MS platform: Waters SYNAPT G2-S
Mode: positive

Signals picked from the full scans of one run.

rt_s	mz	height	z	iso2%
1430	273.890	2.5e2	-	-
1430	412.764	2.5e2	-	-
1430	355.802	1.9e2	-	-
1430	367.796	1.7e2	-	-
1433	162.938	5.8e2	-	-
1433	242.887	3.8e2	-	-
1433	461.768	2.9e2	-	-
1433	242.926	2.8e2	-	-
1433	276.920	1.5e2	-	-
1433	284.906	1.4e2	-	-
1438	337.863	4.3e2	-	-
1438	206.900	3.5e2	-	-
1438	277.869	2.6e2	-	-
1438	168.926	2.1e2	-	-
1438	135.044	2.0e2	-	-
1438	537.778	1.9e2	-	-
1438	230.955	1.7e2	-	-
1438	270.899	1.6e2	-	-
1438	165.938	1.6e2	-	-
1442	365.105	4.8e2	-	-
1442	269.875	3.8e2	-	-
1442	379.828	3.1e2	-	-
1442	213.887	2.6e2	-	-
1442	304.892	2.2e2	-	-
1442	470.802	2.1e2	-	-
1442	348.884	2.1e2	-	-
1442	376.857	2.1e2	-	-
1442	319.842	1.8e2	-	-
1442	202.893	1.7e2	-	-
1442	235.877	1.7e2	-	-
1446	314.847	3.1e2	-	-
1446	390.817	1.9e2	-	-
1446	356.811	1.8e2	-	-
1446	208.913	1.7e2	-	-
1446	260.885	1.6e2	-	-
1446	463.770	1.6e2	-	-
1450	193.933	4.1e2	-	-
1450	396.785	3.1e2	-	-
1450	331.849	2.7e2	-	-
1450	252.875	2.4e2	-	-
1450	350.827	2.4e2	-	-
1450	441.796	1.6e2	-	-
1450	300.894	1.4e2	-	-
1454	241.887	3.4e2	-	-
1454	382.859	2.5e2	-	-
1454	354.868	2.4e2	-	-
1454	315.851	2.3e2	-	-
1454	302.847	1.9e2	-	-
1454	386.807	1.9e2	-	-
1458	270.908	3.2e2	-	-
1458	340.843	2.2e2	-	-
1458	174.940	1.8e2	-	-
1458	441.289	1.4e2	-	-
1458	449.779	1.3e2	-	-
1461	331.842	4.5e2	-	-
1461	332.851	2.8e2	-	-
1461	194.935	2.5e2	-	-
1461	411.797	2.4e2	-	-
1461	186.920	2.0e2	-	-
1461	164.932	1.7e2	-	-
1466	169.933	2.5e2	-	-
1466	357.804	2.2e2	-	-
1466	419.786	2.1e2	-	-
1466	313.849	1.9e2	-	-
1466	425.799	1.7e2	-	-
1466	239.884	1.7e2	-	-
1469	136.063	5.5e2	-	-
1469	236.938	4.4e2	-	-
1469	193.928	3.9e2	-	-
1469	196.913	3.6e2	-	-
1469	199.182	2.1e2	-	-
1469	207.880	1.8e2	-	-
1469	362.879	1.5e2	-	-
1474	385.835	4.1e2	-	-
1474	461.774	2.0e2	-	-
1478	318.858	4.6e2	-	-
1478	467.793	2.3e2	-	-
1478	408.819	1.8e2	-	-
1478	425.833	1.8e2	-	-
